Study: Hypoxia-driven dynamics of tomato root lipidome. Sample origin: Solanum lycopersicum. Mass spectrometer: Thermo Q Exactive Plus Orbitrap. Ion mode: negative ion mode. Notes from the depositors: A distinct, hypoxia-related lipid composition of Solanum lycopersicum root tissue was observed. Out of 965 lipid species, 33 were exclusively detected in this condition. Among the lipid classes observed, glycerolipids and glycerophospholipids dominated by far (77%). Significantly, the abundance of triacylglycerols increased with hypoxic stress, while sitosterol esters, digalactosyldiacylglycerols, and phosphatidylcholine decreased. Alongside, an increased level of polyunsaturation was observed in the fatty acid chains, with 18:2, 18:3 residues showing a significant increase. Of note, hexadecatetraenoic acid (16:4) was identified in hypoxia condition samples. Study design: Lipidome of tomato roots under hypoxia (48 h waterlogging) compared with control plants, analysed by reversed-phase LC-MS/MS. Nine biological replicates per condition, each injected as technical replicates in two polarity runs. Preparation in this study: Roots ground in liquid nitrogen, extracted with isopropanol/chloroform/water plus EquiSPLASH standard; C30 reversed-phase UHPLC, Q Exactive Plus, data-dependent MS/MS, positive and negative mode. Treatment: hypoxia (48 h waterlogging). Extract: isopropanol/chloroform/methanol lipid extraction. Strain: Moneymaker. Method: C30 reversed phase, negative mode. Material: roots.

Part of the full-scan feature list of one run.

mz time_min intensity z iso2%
229.9370 38.54 8.8e4 - -
144.8967 38.54 7.3e4 - -
295.0065 38.54 7.1e4 - -
242.8233 38.54 6.8e4 - -
192.8821 38.54 5.8e4 - -
196.8783 38.54 5.7e4 - -
142.8971 38.54 5.4e4 - -
115.9589 38.56 1.4e5 - -
103.9299 38.56 9.4e4 - -
191.8831 38.56 7.0e4 - -
155.8859 38.56 6.5e4 - -
148.9380 38.59 2.3e5 - -
115.9150 38.59 2.0e5 - -
115.8785 38.59 1.8e5 - -
193.9307 38.59 1.5e5 - -
116.8856 38.59 1.3e5 - -
193.0274 38.59 8.0e4 - -
132.9793 38.59 7.4e4 - -
245.8241 38.59 6.5e4 - -
158.9088 38.59 5.8e4 - -
132.8722 38.59 5.3e4 - -
100.8991 38.59 5.2e4 - -
150.9800 38.61 8.2e4 - -
196.8848 38.61 5.8e4 - -
198.8847 38.61 5.3e4 - -
134.9206 38.64 2.6e5 - -
144.9283 38.64 1.1e5 - -
275.8959 38.64 1.1e5 - -
104.9276 38.64 7.6e4 - -
185.0812 38.67 4.8e5 - -
137.0233 38.67 4.0e5 - -
131.9145 38.67 3.3e5 - -
113.0231 38.67 3.3e5 - -
199.0970 38.67 3.3e5 - -
215.1284 38.67 3.1e5 - -
228.8535 38.67 2.6e5 - -
201.0763 38.67 2.3e5 - -
261.1345 38.67 2.1e5 - -
213.1129 38.67 2.0e5 - -
118.9314 38.67 1.8e5 - -
247.1186 38.67 1.6e5 - -
229.1442 38.67 1.5e5 - -
126.0185 38.67 1.4e5 - -
174.9332 38.67 1.4e5 - -
233.1029 38.67 1.4e5 - -
105.0180 38.67 1.3e5 - -
183.0655 38.67 1.2e5 - -
150.8885 38.67 1.2e5 - -
227.1287 38.67 1.1e5 - -
113.0594 38.67 1.0e5 - -
112.0027 38.67 1.0e5 - -
119.0336 38.67 9.4e4 - -
155.0340 38.67 9.0e4 - -
114.0184 38.67 8.3e4 - -
125.0958 38.67 8.1e4 - -
147.0652 38.67 7.5e4 - -
225.1130 38.67 7.3e4 - -
152.8857 38.67 7.0e4 - -
140.0342 38.67 6.7e4 - -
199.0605 38.67 6.6e4 - -
129.9274 38.67 6.2e4 - -
102.0183 38.67 6.1e4 - -
147.0288 38.67 6.1e4 - -
229.1079 38.67 6.0e4 - -
202.9284 38.67 5.5e4 - -
130.9278 38.69 5.1e5 - -
362.8757 38.69 1.4e5 1 -
144.9163 38.69 1.2e5 - -
116.9679 38.69 1.2e5 - -
158.9675 38.69 8.0e4 - -
260.8437 38.69 6.6e4 - -
132.9716 38.69 5.8e4 - -
100.9286 38.69 5.5e4 - -
115.9153 38.72 2.2e5 - -
199.8826 38.72 8.1e4 - -
390.8704 38.72 7.2e4 - -
257.8566 38.72 6.2e4 - -
144.9286 38.77 1.2e5 - -
314.8609 38.77 7.0e4 - -
306.9066 38.77 7.0e4 - -
158.9678 38.80 7.6e4 - -
229.8537 38.80 5.9e4 - -
358.8263 38.83 1.1e5 - -
150.9334 38.85 9.5e4 - -
115.9595 38.88 1.9e5 - -
116.9237 38.88 1.5e5 - -
144.9782 38.88 1.1e5 - -
116.9315 38.88 1.1e5 - -
307.8810 38.88 9.3e4 - -
201.8490 38.91 6.6e4 - -
158.9687 38.91 6.4e4 - -
300.7844 38.93 1.1e5 - -
359.8267 38.93 6.6e4 - -
351.9073 38.96 5.7e4 - -
115.9150 38.98 1.9e5 - -
115.8799 38.98 1.7e5 - -
116.9238 38.98 1.3e5 - -
144.8671 38.98 9.2e4 - -
116.8872 38.98 9.0e4 - -
158.9101 38.98 5.7e4 - -
419.8759 39.04 6.6e4 - -
102.9364 39.09 6.2e4 - -
158.9813 39.17 5.6e4 - -
115.9609 39.20 1.6e5 - -
144.9802 39.20 9.3e4 - -
116.9692 39.20 7.7e4 - -
319.7772 39.20 6.8e4 - -
144.9165 39.22 1.2e5 - -
260.9053 39.22 8.0e4 - -
318.7791 39.22 5.3e4 - -
218.8523 39.25 1.5e5 - -
111.0074 39.25 8.8e4 - -
144.8653 39.28 1.1e5 - -
115.9153 39.30 2.0e5 - -
178.9482 39.30 6.4e4 - -
175.9586 39.33 9.2e4 - -
189.0075 39.38 1.0e5 - -
144.9164 39.44 1.1e5 - -
115.9153 39.46 2.0e5 - -
146.9219 39.60 4.4e5 - -
144.9307 39.62 5.7e4 - -
189.9309 39.62 5.7e4 - -
144.9283 39.65 1.3e5 - -
116.9238 39.65 1.2e5 - -
116.9315 39.65 8.5e4 - -
158.9813 39.65 5.2e4 - -
144.9791 39.73 9.6e4 - -
117.0544 39.73 8.0e4 - -
144.9173 39.76 9.7e4 - -
146.9221 39.81 4.8e5 - -
116.8871 39.81 7.2e4 - -
115.9158 39.84 1.4e5 - -
115.9600 39.86 1.6e5 - -
115.8796 39.99 1.4e5 - -
112.9978 39.99 9.0e4 - -
116.9314 40.01 8.0e4 - -
115.9150 40.07 2.0e5 - -
146.9221 40.09 5.5e5 - -
115.8784 40.19 1.5e5 - -
100.9246 40.22 4.0e5 - -
144.9166 40.24 1.1e5 - -
146.9221 40.29 5.5e5 - -
115.9154 40.35 1.8e5 - -
144.9162 40.37 1.0e5 - -
116.8869 40.42 7.0e4 - -
146.9221 40.45 5.5e5 - -
115.8781 40.45 1.4e5 - -
144.9285 40.49 1.1e5 - -
144.9800 40.49 9.6e4 - -
115.9156 40.52 1.8e5 - -
100.9245 40.57 4.3e5 - -
115.9154 40.57 1.8e5 - -
115.8793 40.57 1.6e5 - -
146.9220 40.65 5.6e5 - -
144.9162 40.65 1.1e5 - -
115.9158 40.72 1.4e5 - -
115.8794 40.75 1.6e5 - -
144.8672 40.75 7.0e4 - -
115.9603 40.88 1.6e5 - -
